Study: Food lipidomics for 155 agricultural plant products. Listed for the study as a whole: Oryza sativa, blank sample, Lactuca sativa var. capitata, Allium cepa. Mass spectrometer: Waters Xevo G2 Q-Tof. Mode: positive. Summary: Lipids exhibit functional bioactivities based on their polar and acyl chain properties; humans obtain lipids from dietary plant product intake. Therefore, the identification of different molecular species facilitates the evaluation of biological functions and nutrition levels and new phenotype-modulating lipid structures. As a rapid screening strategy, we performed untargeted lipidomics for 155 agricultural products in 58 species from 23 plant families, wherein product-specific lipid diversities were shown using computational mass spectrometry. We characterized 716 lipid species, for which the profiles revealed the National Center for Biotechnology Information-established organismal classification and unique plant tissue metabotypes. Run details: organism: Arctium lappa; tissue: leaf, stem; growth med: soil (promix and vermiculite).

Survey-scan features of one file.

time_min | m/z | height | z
9.87 | 782.5681 | 2.9e2 | -
9.88 | 806.8020 | 5.6e2 | -
9.88 | 847.7981 | 5.3e2 | -
9.88 | 858.8173 | 4.9e2 | -
9.88 | 715.4975 | 4.5e2 | -
9.88 | 846.8208 | 6.5e2 | -
9.88 | 279.1581 | 4.0e2 | -
9.89 | 834.8184 | 5.6e2 | -
9.89 | 780.5659 | 5.1e2 | -
9.89 | 536.4458 | 4.8e2 | -
9.89 | 398.3839 | 4.4e2 | -
9.89 | 671.4696 | 3.1e2 | -
9.90 | 688.5012 | 6.9e2 | -
9.90 | 1500.4063 | 5.3e2 | -
9.90 | 832.8090 | 4.9e2 | -
9.90 | 692.5129 | 3.0e2 | -
9.90 | 397.3827 | 9.4e2 | -
9.90 | 716.5035 | 8.6e2 | -
9.90 | 893.5177 | 4.7e2 | -
9.90 | 771.7412 | 3.4e2 | -
9.90 | 149.0213 | 9.9e2 | -
9.90 | 932.8554 | 8.9e2 | -
9.90 | 907.5261 | 3.4e2 | -
9.90 | 671.4696 | 3.1e2 | -
9.91 | 1499.4039 | 7.5e2 | -
9.91 | 872.5637 | 6.3e2 | -
9.91 | 690.5304 | 5.6e2 | -
9.91 | 1501.3957 | 4.4e2 | -
9.91 | 695.4743 | 4.1e2 | -
9.91 | 111.0918 | 3.6e2 | -
9.91 | 858.8513 | 5.8e2 | -
9.91 | 545.5084 | 5.7e2 | -
9.91 | 947.6654 | 3.1e2 | -
9.92 | 872.5974 | 8.1e2 | -
9.92 | 860.8254 | 5.2e2 | -
9.92 | 899.8331 | 5.0e2 | -
9.92 | 833.8167 | 3.9e2 | -
9.92 | 207.1614 | 3.8e2 | -
9.92 | 782.5712 | 5.6e2 | -
9.92 | 866.8466 | 4.2e2 | -
9.92 | 241.2023 | 3.8e2 | -
9.92 | 759.5693 | 3.7e2 | -
9.92 | 1503.4181 | 3.4e2 | -
9.93 | 719.4636 | 2.9e2 | -
9.93 | 933.8831 | 2.8e2 | -
9.93 | 872.5808 | 9.1e2 | -
9.93 | 118.0895 | 2.9e2 | -
9.94 | 149.0247 | 7.3e2 | -
9.94 | 784.5782 | 6.7e2 | -
9.94 | 908.5286 | 6.4e2 | -
9.94 | 1500.4553 | 5.5e2 | -
9.94 | 1502.4042 | 5.3e2 | -
9.94 | 870.8179 | 3.6e2 | -
9.94 | 781.5567 | 3.4e2 | -
9.94 | 712.4926 | 1.0e3 | -
9.94 | 782.5893 | 5.4e2 | -
9.94 | 934.8660 | 2.9e2 | -
9.94 | 147.9318 | 1.1e3 | -
9.94 | 756.5607 | 4.2e2 | -
9.94 | 535.4419 | 3.9e2 | -
9.94 | 866.8572 | 3.0e2 | -
9.95 | 893.5480 | 9.1e2 | 1
9.95 | 756.5402 | 3.4e2 | -
9.95 | 792.5637 | 3.1e2 | -
9.95 | 111.0942 | 5.6e2 | -
9.95 | 207.1630 | 3.3e2 | -
9.96 | 710.6839 | 6.3e2 | -
9.96 | 1500.3842 | 3.8e2 | -
9.96 | 718.5450 | 3.1e2 | -
9.96 | 129.1090 | 2.9e2 | -
9.96 | 736.6858 | 2.8e2 | -
9.96 | 697.4779 | 6.3e2 | -
9.96 | 397.3922 | 4.4e2 | -
9.96 | 892.5376 | 3.5e2 | -
9.96 | 1035.9085 | 3.1e2 | -
9.97 | 128.1048 | 5.6e2 | -
9.97 | 1501.4237 | 3.0e2 | 1
9.97 | 599.4988 | 2.9e2 | -
9.97 | 536.4475 | 6.8e2 | -
9.97 | 860.8483 | 3.7e2 | -
9.97 | 751.7236 | 3.3e2 | -
9.98 | 699.4979 | 3.3e2 | -
9.98 | 810.8188 | 3.3e2 | -
9.98 | 170.1297 | 1.2e3 | -
9.98 | 823.7926 | 3.4e2 | -
9.98 | 712.4813 | 6.4e2 | -
9.98 | 873.5722 | 3.8e2 | -
9.98 | 111.0910 | 3.8e2 | -
9.98 | 886.8406 | 3.4e2 | -
9.99 | 893.5363 | 6.0e2 | -
9.99 | 822.7870 | 4.5e2 | -
9.99 | 1036.9090 | 4.1e2 | -
9.99 | 809.7545 | 3.8e2 | -
9.99 | 1390.2770 | 3.7e2 | -
9.99 | 895.5573 | 2.9e2 | -
10.00 | 190.9591 | 9.6e2 | -
10.00 | 860.8271 | 7.2e2 | -
10.00 | 411.3876 | 3.0e2 | -
10.00 | 810.7972 | 2.8e2 | -
10.00 | 711.6821 | 4.3e2 | -
10.00 | 891.8607 | 3.4e2 | -
10.01 | 149.9314 | 1.1e3 | -
10.01 | 169.1346 | 9.3e2 | -
10.01 | 758.5478 | 5.1e2 | -
10.01 | 575.5041 | 5.0e2 | -
10.01 | 688.4894 | 4.6e2 | -
10.01 | 691.6872 | 6.3e2 | -
10.01 | 190.9538 | 5.9e2 | -
10.01 | 546.5082 | 4.7e2 | -
10.01 | 695.4786 | 4.5e2 | -
10.01 | 537.4321 | 3.6e2 | -
10.01 | 751.7106 | 3.2e2 | -
10.02 | 170.1341 | 5.1e2 | -
10.02 | 691.5155 | 5.0e2 | -
10.02 | 690.7073 | 1.0e3 | -
10.02 | 885.8512 | 4.2e2 | -
10.02 | 908.5117 | 4.0e2 | -
10.02 | 716.5333 | 3.7e2 | -
10.02 | 183.1494 | 3.0e2 | -
10.03 | 545.5125 | 1.1e3 | -
10.03 | 690.7151 | 1.1e3 | 1
10.03 | 125.1075 | 4.4e2 | -
10.03 | 411.3789 | 3.3e2 | -
10.03 | 894.5584 | 3.6e2 | -
10.04 | 894.8611 | 6.2e2 | -
10.04 | 884.8409 | 5.6e2 | -
10.04 | 1544.5061 | 4.4e2 | -
10.04 | 859.8316 | 6.4e2 | -
10.04 | 780.5429 | 3.2e2 | 1
10.04 | 873.5973 | 2.9e2 | -
10.05 | 575.5027 | 3.3e2 | -
10.05 | 712.4643 | 9.4e2 | -
10.05 | 1001.7112 | 4.3e2 | -
10.05 | 673.4780 | 3.3e2 | -
10.05 | 171.1348 | 2.8e2 | -
10.06 | 758.5610 | 6.6e2 | 1
10.06 | 167.0304 | 4.5e2 | -
10.06 | 688.4657 | 4.1e2 | -
10.06 | 846.8098 | 3.2e2 | -
10.06 | 871.5722 | 1.2e3 | -
10.06 | 575.4942 | 6.0e2 | -
10.06 | 1076.9715 | 4.3e2 | -
10.06 | 167.0350 | 3.7e2 | -
10.06 | 125.1051 | 3.6e2 | -
10.06 | 691.5285 | 3.4e2 | -
10.07 | 207.1594 | 3.9e2 | -
10.07 | 199.1696 | 3.1e2 | -
10.07 | 952.8492 | 4.2e2 | -
10.07 | 1390.2855 | 4.2e2 | -
10.08 | 1036.9315 | 8.0e2 | -
10.08 | 1060.0155 | 4.2e2 | -
10.08 | 391.2979 | 4.2e2 | -
10.08 | 715.4848 | 3.0e2 | -
10.08 | 952.8835 | 5.5e2 | 1
10.08 | 1075.9656 | 5.0e2 | -
10.08 | 183.1451 | 3.7e2 | -
10.09 | 713.4930 | 7.5e2 | -
10.09 | 429.3719 | 3.0e2 | -
10.09 | 714.5104 | 1.2e3 | -
10.09 | 780.5480 | 5.3e2 | -
10.09 | 111.0910 | 3.3e2 | -
10.09 | 188.9537 | 7.8e2 | -
10.09 | 912.8378 | 7.3e2 | -
10.10 | 169.1330 | 5.6e2 | -
10.10 | 1001.7056 | 5.2e2 | -
10.10 | 985.8909 | 4.4e2 | -
10.10 | 850.8317 | 8.0e2 | -
10.10 | 715.5378 | 3.2e2 | -
10.11 | 536.4391 | 7.4e2 | -
10.11 | 695.4629 | 5.3e2 | -
10.11 | 167.0364 | 3.3e2 | -
10.11 | 147.9333 | 8.0e2 | -
10.11 | 691.5116 | 7.0e2 | -
10.11 | 893.5453 | 6.1e2 | 1
10.11 | 929.9224 | 5.9e2 | -
10.11 | 575.5184 | 4.2e2 | -
10.11 | 392.2868 | 3.9e2 | -
10.12 | 170.1281 | 1.0e3 | 1
10.12 | 715.5052 | 3.2e2 | -
10.12 | 1036.9546 | 4.4e2 | -
10.12 | 118.0865 | 3.1e2 | -
10.12 | 536.4206 | 6.1e2 | -
10.12 | 219.1736 | 5.8e2 | -
10.12 | 411.3931 | 4.4e2 | -
10.12 | 758.5736 | 4.3e2 | -
10.12 | 1026.9334 | 3.5e2 | -
10.12 | 338.3423 | 3.0e2 | -
10.13 | 782.5715 | 4.3e2 | -
10.13 | 710.4786 | 4.1e2 | -
10.13 | 1077.9488 | 8.2e2 | -
10.13 | 927.8769 | 4.0e2 | -
10.13 | 209.0765 | 3.4e2 | -
10.13 | 241.2035 | 2.8e2 | -
10.14 | 851.8335 | 1.1e3 | -
10.14 | 1034.8748 | 5.9e2 | -
10.14 | 199.1714 | 4.3e2 | -
10.14 | 1059.0024 | 4.5e2 | -
10.14 | 716.5100 | 4.3e2 | -
10.14 | 1051.9255 | 3.1e2 | -
10.14 | 183.1457 | 3.1e2 | -
10.15 | 188.9577 | 1.0e3 | -
10.15 | 536.4386 | 5.9e2 | -
10.15 | 893.5560 | 5.5e2 | -
10.15 | 712.4904 | 4.6e2 | -
10.15 | 784.5744 | 3.2e2 | -
10.15 | 925.9014 | 4.7e2 | -
10.15 | 111.0911 | 3.3e2 | -
10.15 | 1164.9776 | 3.0e2 | -
10.16 | 690.5127 | 9.5e2 | -
10.16 | 926.8899 | 8.8e2 | 1
10.16 | 747.7646 | 8.5e2 | -
10.16 | 190.9591 | 7.5e2 | -
10.16 | 414.4305 | 5.7e2 | -
10.16 | 713.5006 | 4.2e2 | -
10.16 | 748.6142 | 3.1e2 | -
10.16 | 748.7563 | 8.8e2 | -
10.16 | 1091.9399 | 4.3e2 | -
10.16 | 911.8702 | 3.5e2 | -
10.17 | 925.8673 | 7.5e2 | -
10.17 | 872.5748 | 7.1e2 | -
10.17 | 1035.9229 | 7.0e2 | -
10.17 | 925.8832 | 6.5e2 | -
10.17 | 954.8688 | 4.7e2 | -
10.17 | 171.1473 | 3.0e2 | -
10.17 | 695.4547 | 2.9e2 | -
10.17 | 183.1505 | 2.8e2 | -
10.18 | 536.4260 | 6.9e2 | -
10.18 | 747.7488 | 5.0e2 | -
10.18 | 167.0357 | 4.1e2 | -
10.18 | 713.4746 | 3.3e2 | -
10.18 | 139.1262 | 2.9e2 | -
10.18 | 1390.2997 | 2.9e2 | -
10.19 | 851.8409 | 5.0e2 | -
10.19 | 279.1592 | 4.0e2 | -
10.19 | 908.8652 | 3.8e2 | -
10.19 | 673.4779 | 3.4e2 | -
10.19 | 692.5137 | 2.9e2 | -
10.19 | 129.1012 | 4.5e2 | -
10.19 | 756.5544 | 2.9e2 | -
10.20 | 1051.9076 | 6.1e2 | -
10.20 | 139.1227 | 3.8e2 | -
10.20 | 893.5383 | 3.2e2 | -
10.20 | 1139.7888 | 8.0e2 | 1
10.21 | 147.9335 | 8.6e2 | -
10.21 | 747.6133 | 5.6e2 | -
10.21 | 169.1330 | 5.2e2 | -
10.21 | 1092.9283 | 4.0e2 | -
10.21 | 1140.7791 | 3.5e2 | -
10.21 | 748.5948 | 3.3e2 | -
10.21 | 1091.9457 | 9.6e2 | -
10.22 | 872.5656 | 4.8e2 | -
10.22 | 241.7057 | 3.6e2 | -
10.22 | 129.1059 | 3.4e2 | -
10.22 | 716.5288 | 3.0e2 | -
10.22 | 188.9637 | 3.8e2 | -
10.23 | 886.8369 | 4.0e2 | -
10.23 | 169.1357 | 6.7e2 | -
10.23 | 695.4700 | 6.3e2 | -
10.23 | 688.4882 | 5.3e2 | -
10.23 | 715.5167 | 4.3e2 | 1
10.23 | 1572.5345 | 3.5e2 | -
10.23 | 748.6069 | 3.2e2 | -
10.23 | 894.5506 | 3.1e2 | -
10.24 | 1089.9243 | 1.2e3 | -
10.24 | 738.7151 | 4.4e2 | -
10.24 | 190.9565 | 6.7e2 | -
10.24 | 860.8570 | 2.8e2 | -
10.24 | 125.1076 | 6.0e2 | -
10.24 | 1574.4327 | 3.1e2 | -
10.24 | 128.1078 | 3.0e2 | -
10.25 | 1092.9527 | 4.5e2 | -
10.25 | 1137.7637 | 3.3e2 | -
10.26 | 872.5808 | 7.8e2 | -
10.26 | 171.1488 | 5.7e2 | -
10.26 | 782.7546 | 2.8e2 | -
10.27 | 851.8637 | 9.0e2 | -
10.27 | 850.8434 | 7.4e2 | -
10.27 | 738.7073 | 4.6e2 | -
10.27 | 1139.7962 | 4.3e2 | -
10.27 | 149.0176 | 3.8e2 | -
10.28 | 536.4353 | 6.0e2 | -
10.28 | 167.0269 | 4.8e2 | -
10.28 | 715.5254 | 4.8e2 | -
10.28 | 279.1604 | 3.7e2 | -
10.28 | 692.5214 | 3.1e2 | -
10.28 | 410.3864 | 1.3e3 | -
10.28 | 1575.4166 | 6.6e2 | -
10.28 | 871.5831 | 9.0e2 | -
10.28 | 756.5291 | 4.7e2 | -
10.29 | 190.9588 | 1.0e3 | -
10.29 | 893.5498 | 4.3e2 | -
10.29 | 716.5148 | 3.4e2 | -
10.29 | 1050.9046 | 8.7e2 | -
10.29 | 1089.9115 | 6.9e2 | -
10.29 | 688.4889 | 3.4e2 | -
10.30 | 690.5069 | 1.1e3 | -
10.30 | 782.5803 | 4.0e2 | -
10.30 | 714.5089 | 9.9e2 | -
10.31 | 780.5525 | 6.6e2 | -
10.31 | 695.4534 | 5.2e2 | -
10.31 | 128.1079 | 3.2e2 | -
10.31 | 715.4876 | 3.0e2 | -
10.31 | 149.9318 | 1.2e3 | -
10.31 | 688.4834 | 4.0e2 | -
10.32 | 782.5679 | 4.1e2 | -
10.32 | 111.0967 | 3.2e2 | -
10.32 | 713.4995 | 8.0e2 | -
10.32 | 241.2058 | 4.9e2 | -
10.33 | 835.8224 | 9.5e2 | -
10.33 | 167.0367 | 5.4e2 | -
10.33 | 410.3949 | 4.4e2 | -
10.33 | 183.1491 | 4.4e2 | -
10.33 | 691.5021 | 4.0e2 | -
10.33 | 338.3375 | 3.2e2 | -
10.33 | 780.5384 | 2.9e2 | -
10.33 | 188.9581 | 9.2e2 | -
10.33 | 129.1049 | 4.0e2 | -
10.34 | 190.9548 | 8.6e2 | -
10.34 | 690.5133 | 7.8e2 | -
10.34 | 851.8489 | 4.5e2 | -
10.34 | 851.8283 | 3.5e2 | -
10.34 | 891.8629 | 3.2e2 | -
10.34 | 758.5572 | 3.1e2 | -
10.34 | 834.8338 | 1.4e3 | -
10.34 | 715.5117 | 5.4e2 | -
10.34 | 241.2024 | 3.2e2 | -
10.34 | 758.5922 | 3.1e2 | -
10.34 | 279.1605 | 3.0e2 | -
10.34 | 338.3438 | 2.8e2 | -
10.35 | 712.4954 | 8.8e2 | 1
10.35 | 876.8670 | 3.7e2 | -
10.35 | 716.5258 | 4.5e2 | -
10.35 | 392.2918 | 3.9e2 | -
10.35 | 836.8190 | 3.2e2 | -
10.35 | 852.8318 | 3.2e2 | -
10.36 | 279.1522 | 3.7e2 | -
10.36 | 719.4605 | 3.6e2 | -
10.36 | 758.5678 | 4.1e2 | -
10.36 | 862.8452 | 3.9e2 | -
10.37 | 871.5739 | 1.1e3 | -
10.37 | 860.8389 | 7.2e2 | -
10.37 | 894.5454 | 4.6e2 | -
10.37 | 697.4864 | 3.5e2 | -
10.37 | 536.4370 | 8.0e2 | -
10.37 | 861.8531 | 7.2e2 | -
10.37 | 666.7102 | 5.4e2 | -
10.38 | 695.4575 | 5.3e2 | -
10.38 | 171.1488 | 3.1e2 | -
10.38 | 139.1226 | 4.1e2 | -
10.38 | 688.5000 | 7.1e2 | -
10.39 | 190.9574 | 6.9e2 | -
10.39 | 147.9335 | 6.5e2 | -
10.39 | 893.5421 | 5.4e2 | -
10.40 | 872.5665 | 6.4e2 | -
10.40 | 871.5829 | 1.4e3 | -
10.40 | 922.8766 | 4.0e2 | -
10.40 | 537.4453 | 3.3e2 | -
10.40 | 717.5357 | 2.9e2 | -
10.41 | 898.8759 | 8.1e2 | -
10.41 | 960.8840 | 5.0e2 | -
10.41 | 114.0888 | 4.1e2 | -
10.41 | 898.8515 | 5.4e2 | 1
10.41 | 961.9087 | 5.3e2 | -
10.41 | 692.5244 | 2.9e2 | -
10.41 | 714.5021 | 1.0e3 | -
10.42 | 977.6848 | 5.4e2 | -
10.42 | 976.7254 | 3.3e2 | -
10.43 | 927.8669 | 5.7e2 | -
10.43 | 139.1204 | 4.0e2 | -
10.43 | 977.7242 | 5.4e2 | -
10.44 | 758.5690 | 8.4e2 | -
10.44 | 781.5471 | 3.3e2 | -
10.44 | 872.5859 | 8.4e2 | 1
10.45 | 975.7139 | 4.6e2 | -
10.45 | 167.0319 | 4.2e2 | -
10.45 | 575.5067 | 3.1e2 | -
10.45 | 171.1496 | 3.9e2 | -
10.45 | 695.4567 | 3.2e2 | -
10.45 | 719.4660 | 3.0e2 | -
10.46 | 690.5070 | 9.8e2 | -
10.46 | 929.8883 | 3.0e2 | -
10.47 | 409.3879 | 1.1e3 | -
10.47 | 797.7959 | 9.9e2 | -
10.47 | 716.5265 | 5.1e2 | -
10.47 | 125.1089 | 3.7e2 | -
10.47 | 977.7088 | 3.0e2 | -
10.48 | 170.1342 | 4.9e2 | -
10.48 | 207.1551 | 3.2e2 | -
10.48 | 782.5475 | 6.2e2 | -
10.49 | 913.8554 | 4.2e2 | -
10.49 | 171.1468 | 3.1e2 | -
10.49 | 688.4967 | 4.7e2 | -
10.49 | 536.4282 | 3.5e2 | -
10.50 | 714.5124 | 9.8e2 | -
10.50 | 167.0361 | 4.1e2 | -
10.50 | 118.0834 | 3.8e2 | -
10.50 | 891.8159 | 5.9e2 | -
10.50 | 798.7737 | 5.0e2 | -
10.51 | 713.5037 | 3.7e2 | -
10.51 | 975.7112 | 3.0e2 | -
